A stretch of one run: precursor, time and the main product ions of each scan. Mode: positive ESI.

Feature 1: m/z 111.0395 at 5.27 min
strong (>30%): 87.003 88.022 90.006 99.014

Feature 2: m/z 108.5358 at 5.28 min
strong (>30%): 77.997 87.003
medium (5-30%): 98.863

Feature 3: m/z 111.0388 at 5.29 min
strong (>30%): 79.017 87.001 88.023 97.028 99.011 100.111 100.976 106.030 108.021
medium (5-30%): 89.885

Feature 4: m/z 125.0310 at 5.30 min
strong (>30%): 84.954 125.031

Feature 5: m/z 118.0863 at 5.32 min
strong (>30%): 118.086
medium (5-30%): 107.521

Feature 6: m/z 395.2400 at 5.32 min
strong (>30%): 209.115
medium (5-30%): 133.088 180.895 207.979 210.116 211.121 215.111 227.136 249.156 273.100 275.045 284.100 285.012 293.137 308.902 313.337 325.119 331.219 333.245 350.162 372.251 376.895

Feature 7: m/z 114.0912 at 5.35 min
strong (>30%): 114.091
medium (5-30%): 113.095 113.962 114.111

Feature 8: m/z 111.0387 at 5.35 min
strong (>30%): 88.023 96.012 98.019 99.012
medium (5-30%): 78.015 97.096

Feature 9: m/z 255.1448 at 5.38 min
strong (>30%): 89.060 92.882 128.048 131.064 135.116 151.069 170.037 190.109 202.097 209.088 210.068 211.124 218.126 221.997 226.116 227.100 227.133 231.129 232.116 233.025 235.112 255.147

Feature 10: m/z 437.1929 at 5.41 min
strong (>30%): 437.191
medium (5-30%): 117.989 121.097 160.994 209.114 213.029 229.033 243.917 250.153 253.140 284.130 304.116 339.168 347.919 371.090 371.255 372.159 392.897 394.459 409.842 418.232
weak (<5%): 392.704

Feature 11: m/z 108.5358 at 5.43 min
strong (>30%): 98.512
medium (5-30%): 87.004 88.511 89.963 97.513 98.553 100.531

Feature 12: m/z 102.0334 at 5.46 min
strong (>30%): 79.016 79.518 84.958 88.024 91.542

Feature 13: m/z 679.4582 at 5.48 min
strong (>30%): 679.455
medium (5-30%): 249.145 264.819 268.963 276.964 277.192 313.869 373.241 398.167 445.130 461.189 465.138 540.511 541.029 552.146 559.406 566.032 589.860 636.459 658.493 659.483 676.257

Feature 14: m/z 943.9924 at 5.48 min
strong (>30%): 723.922 943.988
medium (5-30%): 293.205 414.273 496.986 513.933 521.751 525.276 547.890 561.076 596.794 598.918 640.417 645.311 671.963 686.777 688.846 700.936 714.002 843.425 876.802 903.122

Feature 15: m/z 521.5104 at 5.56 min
strong (>30%): 150.969 217.923 242.887 259.169 261.074 270.305 285.039 333.775 338.843 340.950 357.015 376.853 398.901 412.055 425.168 434.847 447.962 454.914 498.483 519.003
medium (5-30%): 234.004 312.940

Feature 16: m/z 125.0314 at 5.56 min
strong (>30%): 83.020 84.959 125.033

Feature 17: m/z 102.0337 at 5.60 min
strong (>30%): 79.018 88.022 89.024 97.026
medium (5-30%): 79.107

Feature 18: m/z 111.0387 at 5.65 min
strong (>30%): 87.005 88.027 96.006 97.028 98.005 99.015 105.015 108.020 109.023

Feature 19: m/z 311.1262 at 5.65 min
strong (>30%): 243.095 253.144 267.113 295.193 311.127
medium (5-30%): 142.940 161.097 226.956 246.869 282.106

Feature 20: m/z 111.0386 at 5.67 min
strong (>30%): 87.001 88.022 91.029 97.006 99.013
medium (5-30%): 100.029 100.116

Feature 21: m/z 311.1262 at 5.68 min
strong (>30%): 84.030 135.042 176.978 192.945 194.861 243.895 249.098 253.130 289.073 290.176 293.052
medium (5-30%): 142.949 175.147 227.031 262.956
weak (<5%): 221.843

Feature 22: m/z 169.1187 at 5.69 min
strong (>30%): 86.960 97.995 111.963 128.048
medium (5-30%): 107.958

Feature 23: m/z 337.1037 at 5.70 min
strong (>30%): 113.989 133.088 168.038 169.117 221.106 231.144 240.914 245.091 255.187 281.098 286.891 289.026 289.868 314.926 325.853 326.701 327.801
medium (5-30%): 277.209

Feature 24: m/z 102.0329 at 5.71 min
strong (>30%): 79.016 88.022 97.028 100.037

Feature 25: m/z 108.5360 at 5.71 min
strong (>30%): 98.512
medium (5-30%): 87.004 96.004 97.516

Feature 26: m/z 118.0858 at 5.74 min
strong (>30%): 118.085
medium (5-30%): 113.705

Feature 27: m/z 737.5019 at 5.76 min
strong (>30%): 737.497
medium (5-30%): 140.090 341.802 386.973 391.110 397.018 419.852 423.129 434.794 455.971 458.892 462.095 471.027 494.751 502.987 510.056 512.826 588.635 620.324 638.347 641.978 718.157

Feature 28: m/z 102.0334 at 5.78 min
strong (>30%): 79.016 88.022 97.030
medium (5-30%): 100.031

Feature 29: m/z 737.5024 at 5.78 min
strong (>30%): 737.499
medium (5-30%): 107.967 177.113 222.887 249.129 292.841 326.975 331.205 345.831 384.724 392.078 431.909 432.823 463.130 469.346 487.293 547.811 590.952 594.272 631.080 666.640 735.544

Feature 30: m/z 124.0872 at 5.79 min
strong (>30%): 100.025 124.086

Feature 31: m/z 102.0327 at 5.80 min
strong (>30%): 88.023 97.027
medium (5-30%): 79.015 84.962 99.025 100.031
weak (<5%): 80.880 91.041

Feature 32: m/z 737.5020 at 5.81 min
strong (>30%): 737.503
medium (5-30%): 191.023 221.130 286.891 307.067 348.773 372.052 376.957 380.063 389.924 445.126 492.970 568.926 602.119 602.778 623.755 627.484 650.296 654.749 676.806 718.520 735.398

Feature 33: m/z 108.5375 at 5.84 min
strong (>30%): 87.006 96.010 97.514 98.007 98.511
medium (5-30%): 98.654

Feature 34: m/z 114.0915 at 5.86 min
strong (>30%): 114.091
medium (5-30%): 92.865

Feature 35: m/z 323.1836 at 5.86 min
strong (>30%): 323.184
medium (5-30%): 80.951 133.072 209.118 215.149 216.180 216.250 236.907 245.017 245.117 247.876 248.900 262.128 279.152 282.099 299.048 310.101 321.269
weak (<5%): 181.123 194.977

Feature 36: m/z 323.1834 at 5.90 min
strong (>30%): 323.181
medium (5-30%): 141.125 157.010 178.967 189.000 196.961 203.093 223.870 227.061 275.906 280.089 280.146 283.142 287.983 303.229 314.034 321.237

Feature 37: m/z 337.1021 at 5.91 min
strong (>30%): 281.148 337.104
medium (5-30%): 80.944 131.969 149.024 177.023 215.094 258.862 267.924 279.159 279.202 300.962 319.117
weak (<5%): 258.967

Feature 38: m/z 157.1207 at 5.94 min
strong (>30%): 101.951 102.093

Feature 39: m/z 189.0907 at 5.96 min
strong (>30%): 125.000 129.053 152.081 157.070 161.079 165.080 166.081 167.037 168.041 175.084 181.050 184.091 185.048 186.052 187.090
medium (5-30%): 129.127 144.946 157.018 166.057 171.033 183.038 184.023

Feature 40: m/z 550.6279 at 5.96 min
strong (>30%): 550.625
medium (5-30%): 205.147 241.121 294.203 313.168 359.143 421.143 463.553 464.045 518.997 526.981
weak (<5%): 96.912 104.027 133.970 285.942 292.123 297.246 336.143 357.100 364.915 419.187 423.128

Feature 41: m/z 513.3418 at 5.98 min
strong (>30%): 257.175
medium (5-30%): 150.149 167.145 257.112 257.775 258.176 259.185 260.066 261.131 268.930 270.177 276.141 313.140 333.114 373.034 382.127 383.122 399.028 425.118 469.173 475.858 477.387

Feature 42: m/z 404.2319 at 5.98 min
strong (>30%): 215.139 215.168 276.148 323.243 336.788 340.018 382.111
medium (5-30%): 121.103 195.120 233.156 257.167 258.181 277.166 285.152 301.193 309.901 314.101 315.124 341.232 358.082 384.135 389.320

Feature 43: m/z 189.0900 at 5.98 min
strong (>30%): 100.988 109.099 129.933 167.035 167.953 175.079 180.030 181.056 182.151 185.050 186.024 186.825
medium (5-30%): 168.998 176.085

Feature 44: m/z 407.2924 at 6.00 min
strong (>30%): 215.141
medium (5-30%): 137.095 216.145 222.039 233.150 234.153 234.968 273.048 359.264
weak (<5%): 195.122 217.146 235.767 252.116 255.047 263.030 316.106 321.205 323.147 348.175 348.988 389.201 391.243

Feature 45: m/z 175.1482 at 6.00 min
strong (>30%): 85.037 117.070 133.104 175.151
medium (5-30%): 105.074 118.092 119.084 133.970 135.942 147.113

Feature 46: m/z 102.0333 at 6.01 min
strong (>30%): 88.022
medium (5-30%): 79.018 84.959 100.038

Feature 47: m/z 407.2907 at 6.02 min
strong (>30%): 96.922 151.101 215.139 216.151 233.153 246.972 255.994 259.009 301.273 303.070 340.227 368.075
medium (5-30%): 153.119 215.243 216.841 234.283 286.935 342.236 343.786 357.229 382.154

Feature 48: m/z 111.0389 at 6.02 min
strong (>30%): 88.022 99.012
medium (5-30%): 88.035

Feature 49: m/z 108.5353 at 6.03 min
strong (>30%): 98.512
medium (5-30%): 87.004 89.501 89.938 96.010 97.512 98.384 98.423 98.601 106.513

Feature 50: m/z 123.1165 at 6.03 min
strong (>30%): 88.023 97.030 100.033 102.033 111.042 123.115
medium (5-30%): 79.014 79.029 91.026 100.988 103.135 109.041 110.034

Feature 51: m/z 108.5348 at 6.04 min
strong (>30%): 98.514
medium (5-30%): 98.725

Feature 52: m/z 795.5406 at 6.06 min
strong (>30%): 132.990 136.086 795.541
medium (5-30%): 115.076 149.036 164.927 233.174 242.930 281.969 286.915 337.103 376.780 385.840 398.965 434.864 464.119 466.005 524.060 647.172 653.011 658.835 742.434

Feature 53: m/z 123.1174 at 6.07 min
strong (>30%): 79.016 88.022 97.029
medium (5-30%): 90.910 92.089 100.029 100.903 102.035 105.143 111.037

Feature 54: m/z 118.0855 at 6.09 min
strong (>30%): 118.085
medium (5-30%): 117.904

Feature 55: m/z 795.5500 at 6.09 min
strong (>30%): 795.541
medium (5-30%): 113.045 196.084 199.119 217.905 221.139 292.039 400.260 425.295 428.766 437.197 463.057 463.211 505.112 506.175 536.871 578.243 591.986 648.163 703.054 743.393 793.591

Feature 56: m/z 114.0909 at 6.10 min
strong (>30%): 114.091
medium (5-30%): 94.045

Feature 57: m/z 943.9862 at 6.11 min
strong (>30%): 177.065 943.988
medium (5-30%): 133.083 249.142 282.754 367.198 555.093 565.053 565.138 570.899 585.238 585.570 638.903 646.044 655.293 684.834 689.467 757.147 761.233 793.580 859.732 883.874

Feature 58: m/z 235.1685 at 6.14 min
strong (>30%): 235.166
medium (5-30%): 115.999 125.029 151.987 152.932 173.083 176.141 179.103 189.049 190.981

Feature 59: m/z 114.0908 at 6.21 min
strong (>30%): 114.091
medium (5-30%): 104.620

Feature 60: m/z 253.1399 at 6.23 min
strong (>30%): 253.141
medium (5-30%): 125.029 175.155 176.978 188.048 192.945 201.121 211.014 211.094 220.106 229.004 229.943 229.991 231.955 232.010
weak (<5%): 117.995 127.008 193.155

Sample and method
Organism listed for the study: Homo sapiens
Instrument: maXis
Run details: material: personal beauty product; method: UPLC-Q-TOF maXis positive mode
Study: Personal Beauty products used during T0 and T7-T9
